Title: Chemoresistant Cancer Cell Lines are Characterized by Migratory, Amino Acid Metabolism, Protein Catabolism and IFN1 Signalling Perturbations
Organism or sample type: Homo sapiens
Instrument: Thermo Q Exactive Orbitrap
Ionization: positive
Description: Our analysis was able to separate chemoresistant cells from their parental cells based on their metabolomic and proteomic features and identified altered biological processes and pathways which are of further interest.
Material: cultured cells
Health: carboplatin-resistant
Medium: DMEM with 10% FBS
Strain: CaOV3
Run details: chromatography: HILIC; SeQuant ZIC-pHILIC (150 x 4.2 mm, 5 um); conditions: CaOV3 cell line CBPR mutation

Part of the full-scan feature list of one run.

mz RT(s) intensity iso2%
273.090 765 9.1e5 -
332.146 765 8.8e5 -
162.131 766 3.6e6 -
813.921 766 3.2e6 -
128.937 766 1.8e6 -
144.998 766 9.9e5 -
692.382 766 9.6e5 -
372.003 766 1.6e6 -
333.013 766 1.5e6 -
124.087 766 1.2e6 -
175.119 766 9.1e5 -
543.939 766 8.8e5 -
702.496 767 4.5e6 -
645.957 767 4.4e6 -
147.044 767 3.9e6 -
395.215 767 3.5e6 -
667.939 767 2.6e6 -
751.920 767 2.0e6 -
521.957 767 2.0e6 -
919.884 767 1.8e6 -
459.956 767 1.7e6 -
1003.865 767 1.4e6 -
897.902 767 1.4e6 -
1087.846 767 1.1e6 -
773.902 767 1.0e6 -
478.996 767 9.8e5 -
574.094 767 9.8e5 -
320.218 768 4.2e6 -
353.991 768 4.1e6 -
271.014 768 1.6e6 -
118.065 768 1.3e6 -
902.340 768 1.3e6 -
818.355 768 1.2e6 -
1065.866 768 1.1e6 -
121.065 768 8.8e5 -
499.976 769 4.0e6 -
729.939 769 3.6e6 -
561.974 769 3.2e6 -
146.081 769 2.7e6 -
1149.848 769 1.1e6 -
689.920 769 1.1e6 -
91.054 769 9.8e5 -
477.993 770 4.9e6 -
437.974 770 4.1e6 -
119.049 770 3.6e6 -
835.903 770 2.5e6 -
478.068 770 1.5e6 -
849.357 770 1.3e6 -
780.836 770 1.2e6 -
214.091 770 1.2e6 -
175.108 771 4.4e6 -
182.065 771 2.3e6 -
583.957 771 1.8e6 -
288.020 771 1.7e6 -
703.498 771 1.4e6 -
129.055 771 1.2e6 -
646.961 771 1.1e6 -
162.169 771 9.3e5 -
285.030 771 9.0e5 -
394.085 772 2.9e6 -
429.101 772 1.4e6 -
416.067 772 1.3e6 -
584.032 772 1.2e6 -
751.992 772 1.1e6 -
716.904 773 4.7e6 -
486.940 773 3.7e6 -
800.885 773 2.9e6 -
359.069 773 2.7e6 -
337.087 773 2.5e6 -
822.868 773 2.4e6 -
162.086 773 1.8e6 -
487.015 773 1.7e6 -
366.116 773 1.7e6 -
192.109 773 1.5e6 -
668.013 773 1.3e6 -
906.851 773 1.0e6 -
738.958 773 8.7e5 -
296.993 774 5.2e6 -
169.047 774 3.9e6 -
381.050 774 2.8e6 -
403.033 774 2.1e6 -
275.012 774 1.9e6 -
884.869 774 1.7e6 -
500.050 774 1.7e6 -
393.984 774 1.4e6 -
128.934 774 1.2e6 -
464.932 774 1.1e6 -
592.904 774 1.0e6 -
570.997 774 1.0e6 -
197.090 774 9.4e5 -
676.883 774 9.3e5 -
223.108 774 8.8e5 -
632.924 775 5.0e6 -
424.939 775 4.1e6 -
654.979 775 1.1e6 -
760.867 775 8.9e5 -
358.968 776 5.3e6 -
508.922 776 2.4e6 -
738.885 776 2.1e6 -
530.904 776 1.7e6 -
968.852 776 1.3e6 -
564.197 776 1.3e6 -
147.065 776 1.2e6 -
188.036 776 1.2e6 -
350.088 776 1.1e6 -
990.837 776 9.9e5 -
549.944 776 9.4e5 -
464.959 776 5.5e6 -
166.053 776 4.8e6 -
385.129 776 3.7e6 -
654.906 776 2.7e6 -
570.923 776 2.7e6 -
192.033 776 2.3e6 -
232.056 776 1.3e6 -
314.085 776 1.0e6 -
156.077 777 1.7e6 -
328.106 777 1.4e6 -
262.128 778 2.7e6 -
105.043 779 3.0e6 -
128.992 779 1.1e6 -
860.348 779 9.6e5 -
156.102 781 1.2e6 -
144.994 781 1.2e6 -
273.041 781 9.8e5 -
128.913 781 8.7e5 -
173.092 783 1.5e6 -
144.973 783 1.1e6 -
948.797 783 9.3e5 -
132.965 784 1.4e6 -
88.979 785 9.0e5 -
907.780 785 8.8e5 -
144.994 786 1.5e6 -
413.861 787 1.1e6 -
328.842 787 9.1e5 -
283.819 787 8.9e5 -
130.967 788 3.1e6 -
349.118 788 2.3e6 -
298.096 788 1.4e6 -
144.970 788 1.4e6 -
559.857 788 1.0e6 -
1064.251 788 9.3e5 -
148.097 789 1.9e6 -
748.832 789 8.9e5 -
88.979 790 1.0e6 -
563.893 793 9.9e5 -
728.323 793 9.0e5 -
706.841 793 8.7e5 -
1054.750 793 8.7e5 -
308.218 794 1.4e6 -
948.774 794 1.3e6 -
88.979 794 1.0e6 -
370.013 795 1.7e6 -
833.787 795 9.7e5 -
128.973 796 1.6e6 -
1179.233 796 1.1e6 -
1125.749 797 1.7e6 -
373.734 798 1.0e6 -
675.340 798 1.0e6 -
415.224 798 1.0e6 -
790.823 798 9.0e5 -
259.093 799 4.0e6 -
780.827 799 8.9e5 -
864.785 800 1.7e6 -
590.857 800 1.6e6 -
128.967 800 1.5e6 -
969.277 800 1.2e6 -
759.822 800 1.1e6 -
980.268 800 9.8e5 -
404.735 800 8.9e5 -
362.743 801 2.9e6 -
194.103 801 2.1e6 -
1273.706 801 1.3e6 -
780.803 801 1.1e6 -
907.779 801 9.5e5 -
372.011 801 8.8e5 -
895.785 802 3.2e6 -
1032.767 802 1.6e6 -
696.818 802 1.2e6 -
866.757 802 8.9e5 -
706.341 802 8.6e5 -
88.979 803 1.1e6 -
801.313 804 1.7e6 -
1043.739 804 1.1e6 -
1137.242 804 1.0e6 -
749.802 804 9.7e5 -
128.946 804 2.1e6 -
404.233 804 1.7e6 -
359.922 804 1.6e6 -
104.071 804 1.4e6 -
86.537 804 9.7e5 -
764.739 804 9.1e5 -
318.885 804 8.6e5 -
188.035 805 3.5e6 -
128.940 805 1.9e6 -
298.923 805 1.3e6 -
145.003 805 1.1e6 -
1011.768 805 9.0e5 -
210.017 806 1.7e6 -
250.010 806 1.3e6 -
149.027 806 9.3e5 -
